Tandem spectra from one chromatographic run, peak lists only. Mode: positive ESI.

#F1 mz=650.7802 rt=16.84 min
211.2444  4
268.2637  12
269.2681  3
283.2632  5
383.2541  3
495.4756  5
509.4916  100
510.4948  40
511.4958  7

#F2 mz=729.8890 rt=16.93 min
285.2570  24
364.3202  14
559.5064  15
570.5222  40
571.5266  16
586.5177  16
587.5217  11
588.5338  100
589.5363  46
590.5428  15

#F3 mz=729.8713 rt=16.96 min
285.2566  16
362.3042  11
364.3208  17
559.5071  25
568.5079  12
570.5228  43
571.5262  18
586.5174  14
588.5332  100
589.5359  56

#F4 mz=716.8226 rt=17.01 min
304.2991  56
350.3050  52
556.5062  28
558.5212  54
559.5246  34
572.5364  35
574.5181  71
575.5217  22
576.5339  100
577.5371  52

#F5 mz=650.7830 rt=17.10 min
268.2636  10
383.2545  4
509.4919  100
510.4955  32
511.4997  6

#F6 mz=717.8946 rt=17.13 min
304.2989  46
350.3046  47
351.3074  11
558.5235  54
559.5270  22
574.5217  20
574.5527  13
575.5229  16
576.5333  100
577.5358  41

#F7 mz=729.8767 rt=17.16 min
285.2578  15
302.2832  13
364.3199  19
559.5062  24
570.5239  43
571.5242  17
586.5167  13
588.5336  100
589.5375  35
590.5424  17

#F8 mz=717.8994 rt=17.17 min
287.2709  15
304.2993  44
350.3044  30
351.3060  13
556.5080  14
558.5217  52
559.5258  25
574.5162  22
576.5333  100
577.5388  39

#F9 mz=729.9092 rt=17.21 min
285.2570  22
302.2843  18
364.3202  21
559.5088  18
570.5232  47
571.5270  18
586.5187  14
588.5327  100
589.5356  40
590.5398  16

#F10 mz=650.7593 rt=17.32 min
268.2639  10
509.4917  100
510.4944  38
511.4983  5

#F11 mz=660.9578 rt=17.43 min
173.0204  13
261.2576  11
279.2668  45
341.3018  10
395.2540  38
521.4907  16
617.4894  100
618.4899  30
619.4946  10
650.5095  17

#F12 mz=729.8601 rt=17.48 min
285.2575  24
302.2845  12
304.2997  13
364.3195  18
559.5068  21
560.5076  15
570.5222  43
588.5336  100
589.5362  35
590.5449  15

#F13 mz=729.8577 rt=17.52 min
285.2576  21
304.2988  12
364.3194  12
559.5056  27
570.5218  49
571.5236  14
588.5336  100
589.5367  49
589.5721  15
590.5445  17

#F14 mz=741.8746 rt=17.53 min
285.2577  23
302.2847  11
306.2782  15
376.3213  26
564.5117  15
582.5240  42
583.5244  25
600.5339  100
601.5372  55
602.5417  18

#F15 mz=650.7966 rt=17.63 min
268.2642  11
383.2554  5
509.4914  100
510.4940  31
511.4960  10
512.5032  4

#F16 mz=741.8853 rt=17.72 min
285.2579  15
302.2837  12
306.2784  12
376.3212  22
564.5129  17
582.5223  35
583.5275  15
600.5342  100
601.5367  42
602.5422  16

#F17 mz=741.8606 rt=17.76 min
285.2583  16
302.2810  12
306.2786  20
376.3200  17
564.5130  17
582.5221  46
583.5264  14
600.5326  100
601.5374  48
602.5421  12

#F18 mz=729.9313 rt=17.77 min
302.2851  13
304.2998  19
364.3213  13
559.5071  26
570.5237  37
571.5273  21
588.5342  100
588.5668  31
589.5370  34
590.5434  26

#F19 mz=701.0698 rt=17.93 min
287.2720  10
304.2982  43
334.3110  26
542.5283  71
543.5300  22
559.5078  53
560.5384  100
561.5405  46
562.5450  15
563.4993  12

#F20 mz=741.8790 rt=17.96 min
285.2573  17
302.2833  19
306.2785  14
376.3203  18
564.5146  31
582.5241  45
583.5248  21
600.5331  100
601.5359  44
602.5429  19

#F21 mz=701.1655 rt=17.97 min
304.2990  31
305.3020  8
306.2800  8
334.3106  28
542.5275  47
543.5325  22
559.5059  43
560.5388  100
561.5429  31
562.5450  8

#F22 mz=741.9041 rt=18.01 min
285.2567  15
306.2776  15
376.3210  17
564.5099  12
582.5220  32
583.5264  25
600.5338  100
601.5368  45
602.5422  16
603.5521  10

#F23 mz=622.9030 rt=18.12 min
255.2680  100
256.2716  23
269.2832  90
271.2632  39
285.2780  27
369.2391  28
383.2558  17
481.4963  16
579.4737  91
580.4767  35

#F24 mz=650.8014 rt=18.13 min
268.2625  8
269.2848  6
285.2769  4
311.2961  5
383.2560  6
509.4907  100
510.4943  45
511.4965  10
579.4700  4
605.4888  5

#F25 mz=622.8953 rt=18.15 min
255.2684  100
256.2715  23
269.2834  89
270.2870  14
271.2628  38
285.2773  22
369.2402  30
481.4941  23
579.4728  97
580.4752  32

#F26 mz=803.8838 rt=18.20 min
301.1408  10
413.2658  100
414.2690  29
415.2705  4

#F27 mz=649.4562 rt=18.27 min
269.2851  10
383.2549  8
509.4915  100
510.4936  31
511.4958  6
605.4894  25
606.4930  10
607.4938  7
622.5134  23
623.5168  9

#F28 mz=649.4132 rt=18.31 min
268.2643  10
269.2822  19
279.2683  11
383.2526  9
509.4912  100
510.4946  26
605.4884  24
606.4927  16
622.5140  25
623.5176  10

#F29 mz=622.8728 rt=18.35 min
255.2683  100
256.2715  29
269.2840  97
270.2869  14
271.2624  37
285.2770  25
369.2388  34
481.4954  22
579.4724  92
580.4763  39

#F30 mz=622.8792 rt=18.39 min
255.2675  98
256.2709  24
269.2839  94
270.2850  20
271.2618  37
285.2778  22
369.2390  31
481.4962  14
579.4740  100
580.4775  40

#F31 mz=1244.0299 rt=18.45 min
255.2685  7
269.2841  4
369.2421  4
559.5060  4
560.5413  5
579.4727  30
580.4769  15
622.5161  100
623.5188  37
624.5204  9

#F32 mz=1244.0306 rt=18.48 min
255.2690  4
271.2611  5
579.4726  28
580.4743  20
581.4794  4
622.5154  100
623.5176  47
624.5206  8
625.5189  4
648.5206  5

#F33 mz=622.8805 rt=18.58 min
255.2681  66
256.2715  23
269.2838  49
270.2871  13
271.2622  31
285.2787  13
369.2389  29
481.4956  17
579.4728  100
580.4778  31

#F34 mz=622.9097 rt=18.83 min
255.2678  100
256.2714  24
269.2836  84
270.2866  15
271.2633  29
285.2780  20
369.2395  25
481.4954  19
579.4739  91
580.4756  34

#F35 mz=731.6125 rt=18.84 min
304.2996  43
305.3025  14
364.3203  27
559.5062  12
572.5380  57
573.5407  18
588.5330  17
588.5706  15
590.5486  100
591.5518  37

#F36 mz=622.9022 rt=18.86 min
255.2682  74
256.2712  28
269.2833  77
270.2859  23
271.2627  34
285.2762  15
369.2403  27
481.4972  14
579.4734  100
580.4766  36

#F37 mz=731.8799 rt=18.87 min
287.2728  14
304.2989  44
364.3200  32
572.5380  56
573.5400  19
588.5335  18
588.5692  20
589.5698  15
590.5489  100
591.5515  39

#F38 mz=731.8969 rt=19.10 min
287.2723  13
304.2996  42
364.3196  35
559.5080  16
572.5385  65
573.5424  20
588.5334  21
588.5671  21
590.5481  100
591.5518  40

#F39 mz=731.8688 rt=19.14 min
287.2732  15
304.2995  43
364.3196  25
559.5076  14
570.5560  13
572.5382  45
573.5430  28
588.5688  27
590.5478  100
591.5521  33

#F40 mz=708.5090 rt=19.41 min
495.2637  42
496.2678  17
551.3248  78
552.3304  33
607.3887  100
608.3904  51
622.5160  8
663.4509  92
664.4528  39
665.4604  9

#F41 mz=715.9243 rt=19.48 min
262.2523  31
304.2995  29
305.3016  13
348.3265  19
516.4752  13
556.5432  65
557.5457  23
574.5544  100
575.4990  17
575.5579  31

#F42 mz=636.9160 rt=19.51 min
241.2511  10
269.2836  100
270.2872  26
285.2794  33
286.2822  8
337.2733  17
365.2452  9
383.2532  33
593.4887  64
594.4915  38

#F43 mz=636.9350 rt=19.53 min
211.2415  10
241.2528  10
269.2838  100
270.2863  22
285.2784  24
337.2735  11
338.2754  12
383.2536  28
593.4882  65
594.4899  31

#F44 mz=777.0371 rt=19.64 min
223.0632  27
281.0519  39
297.0825  16
341.0168  28
355.0688  100
356.0691  32
357.0676  31
371.1001  40
372.1018  22
429.0867  33

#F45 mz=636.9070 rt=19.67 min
269.2837  100
270.2874  26
285.2785  32
286.2815  15
293.2112  8
365.2408  8
383.2542  47
495.5134  10
593.4874  75
594.4911  34

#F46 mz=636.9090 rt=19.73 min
211.2422  13
269.2837  100
270.2870  29
285.2781  26
365.2439  9
383.2536  25
495.5144  9
593.4879  55
594.4910  26
595.4941  7

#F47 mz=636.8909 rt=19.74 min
269.2832  100
270.2881  18
285.2784  39
286.2822  10
365.2434  9
383.2553  31
495.5131  12
593.4880  70
594.4911  31
595.4908  11

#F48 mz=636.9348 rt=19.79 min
211.2429  8
241.2529  8
269.2834  100
270.2870  19
285.2792  26
365.2429  11
383.2542  26
384.2565  8
593.4890  60
594.4931  23

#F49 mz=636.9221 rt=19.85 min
211.2417  8
269.2836  100
270.2869  20
285.2780  32
365.2429  9
383.2541  21
495.5113  13
593.4892  57
594.4907  27
595.4915  8

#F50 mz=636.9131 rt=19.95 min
211.2411  16
269.2839  100
270.2868  18
285.2789  31
365.2441  21
383.2543  25
493.4613  15
495.5107  9
593.4882  74
594.4919  38

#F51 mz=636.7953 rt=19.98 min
269.2836  100
270.2881  17
285.2777  26
286.2795  8
383.2538  17
493.4596  9
494.4604  9
495.5120  15
593.4880  61
594.4924  33

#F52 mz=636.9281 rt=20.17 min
211.2424  12
269.2838  100
270.2882  18
285.2783  25
365.2448  19
383.2534  22
493.4579  12
494.4692  9
593.4887  61
594.4916  19

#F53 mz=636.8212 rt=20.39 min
211.2433  6
269.2839  100
270.2877  23
285.2778  29
383.2565  18
493.4591  13
494.4606  8
495.5092  7
593.4881  52
594.4899  21

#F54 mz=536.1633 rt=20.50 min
223.0641  10
281.0508  100
282.0515  34
283.0486  17
299.0606  37
326.9651  31
341.0160  23
415.0343  49
416.0356  13
417.0319  12

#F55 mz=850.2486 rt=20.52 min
281.0499  29
341.0166  32
342.0165  13
355.0686  100
356.0686  37
357.0679  24
371.1006  49
372.1008  15
429.0874  23
445.1173  14

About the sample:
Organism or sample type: Sorangium cellulosum
Instrument: maXis 4G
Medium: M medium
Strain: So ceGT47
Extract: culture extract
Method: auto-MS2
Study: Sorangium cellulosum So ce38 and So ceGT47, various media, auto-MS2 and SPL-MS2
